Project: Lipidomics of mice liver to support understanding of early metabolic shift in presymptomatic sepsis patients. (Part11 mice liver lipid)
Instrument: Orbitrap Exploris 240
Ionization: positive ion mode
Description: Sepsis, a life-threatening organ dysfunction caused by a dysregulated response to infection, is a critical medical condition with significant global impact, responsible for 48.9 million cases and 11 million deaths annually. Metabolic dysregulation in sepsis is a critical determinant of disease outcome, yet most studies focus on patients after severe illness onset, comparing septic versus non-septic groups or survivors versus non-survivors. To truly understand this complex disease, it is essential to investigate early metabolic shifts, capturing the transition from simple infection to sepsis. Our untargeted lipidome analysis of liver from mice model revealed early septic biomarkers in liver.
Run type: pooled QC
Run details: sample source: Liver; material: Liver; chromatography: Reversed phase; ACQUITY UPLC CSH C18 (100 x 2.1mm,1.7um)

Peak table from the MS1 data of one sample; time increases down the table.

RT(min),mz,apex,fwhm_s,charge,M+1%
13.96,1250.227,9.6e5,4,-,-
13.96,260.338,6.1e5,3,-,-
13.97,1444.257,4.4e6,9,1,88
13.97,1442.256,3.5e6,8,-,-
13.97,1082.378,3.3e6,3,1,85
13.97,983.296,2.5e6,3,1,97
13.97,1042.480,2.5e6,3,-,-
13.97,1264.207,2.2e6,3,1,81
13.97,982.297,2.1e6,3,-,-
13.97,1286.271,2.0e6,36,1,79
13.97,1242.167,1.9e6,2,-,-
13.97,1067.350,1.5e6,3,-,-
13.97,1280.222,1.4e6,3,-,-
13.97,1278.222,1.2e6,3,-,-
13.97,1081.362,9.4e5,2,-,-
13.97,681.483,8.0e5,15,-,-
13.98,1112.339,3.4e6,3,1,107
13.98,1322.324,2.8e6,5,1,114
13.98,1116.341,2.6e6,12,-,-
13.98,1415.222,1.0e6,5,-,-
13.98,664.587,9.6e5,3,-,-
13.98,1026.317,7.2e5,3,-,-
13.98,669.543,7.0e5,4,-,-
13.98,1343.334,5.8e5,5,-,-
13.99,1308.298,1.2e6,4,1,57
13.99,744.241,9.8e5,3,1,51
13.99,1160.364,8.3e5,3,-,-
13.99,1428.236,4.8e5,5,-,-
13.99,468.390,3.6e5,10,-,-
14.01,967.318,1.2e6,3,1,67
14.01,1417.224,6.0e5,3,-,-
14.01,628.195,5.4e5,12,-,-
14.01,1280.313,4.3e5,5,-,-
14.02,1073.307,1.6e6,8,-,-
14.02,1197.139,1.1e6,7,-,-
14.02,1282.307,7.0e5,5,1,111
14.02,1177.384,6.3e5,3,-,-
14.02,224.128,4.5e5,12,-,-
14.03,1134.348,2.9e6,5,-,-
14.03,1208.300,2.4e6,4,-,-
14.03,1080.238,2.2e6,4,1,100
14.03,1117.339,2.2e6,12,-,-
14.03,1207.303,1.9e6,3,-,-
14.03,1079.236,1.7e6,4,-,-
14.03,1095.217,1.6e6,5,1,84
14.03,1202.225,1.5e6,4,1,95
14.03,1198.140,1.4e6,5,1,113
14.03,1161.184,1.3e6,4,1,84
14.03,1119.335,1.2e6,7,1,46
14.03,1372.362,1.2e6,7,-,-
14.03,1159.185,1.2e6,4,1,83
14.03,593.598,8.7e5,5,1,47
14.03,949.198,7.9e5,3,1,70
14.03,1374.360,6.9e5,6,-,-
14.03,622.613,6.6e5,4,1,48
14.03,1447.164,4.5e5,4,1,74
14.03,1248.285,3.9e5,3,-,-
14.03,1344.242,3.8e5,10,-,-
14.04,1102.318,2.7e6,6,1,107
14.04,666.687,8.3e5,5,1,34
14.04,1136.346,5.7e5,5,-,-
14.04,1185.163,5.1e5,5,1,58
14.04,463.131,3.2e5,9,-,-
14.04,1043.260,3.1e5,3,-,-
14.05,1481.241,7.1e5,9,1,51
14.05,802.669,3.9e5,5,-,-
14.05,1346.239,3.7e5,8,1,82
14.05,1402.237,3.7e5,5,-,-
14.06,966.226,2.5e6,4,1,88
14.06,1228.299,1.0e6,3,-,-
14.06,1041.254,5.2e5,3,-,-
14.06,684.203,4.3e5,11,-,-
14.06,1022.289,4.1e5,3,1,90
14.06,1195.232,3.3e5,3,-,-
14.06,228.105,3.2e5,10,-,-
14.06,850.251,3.1e5,10,-,-
14.07,548.459,1.4e6,5,1,41
14.07,1476.244,8.8e5,9,-,-
14.08,269.226,1.2e6,5,-,-
14.08,685.436,1.2e6,16,-,-
14.08,1157.182,6.3e5,6,-,-
14.08,1463.212,2.8e5,8,1,73
14.09,634.613,2.7e6,3,1,45
14.09,1300.346,4.8e5,5,-,-
14.09,300.145,4.8e5,11,-,-
14.09,1118.365,4.1e5,5,-,-
14.09,704.213,3.1e5,10,-,-
14.09,666.640,2.9e5,5,-,-
14.10,1159.290,3.8e6,4,1,99
14.10,1158.289,3.2e6,4,-,-
14.10,656.596,1.8e6,4,1,42
14.10,1138.172,1.3e6,5,1,63
14.10,1143.268,1.3e6,4,-,-
14.10,1137.171,1.1e6,5,-,-
14.10,1142.265,9.3e5,3,-,-
14.10,616.603,7.8e5,3,1,62
14.10,708.706,6.5e5,2,-,-
14.10,707.703,6.3e5,4,-,-
14.10,1100.218,5.4e5,9,1,103
14.10,648.629,4.2e5,3,-,-
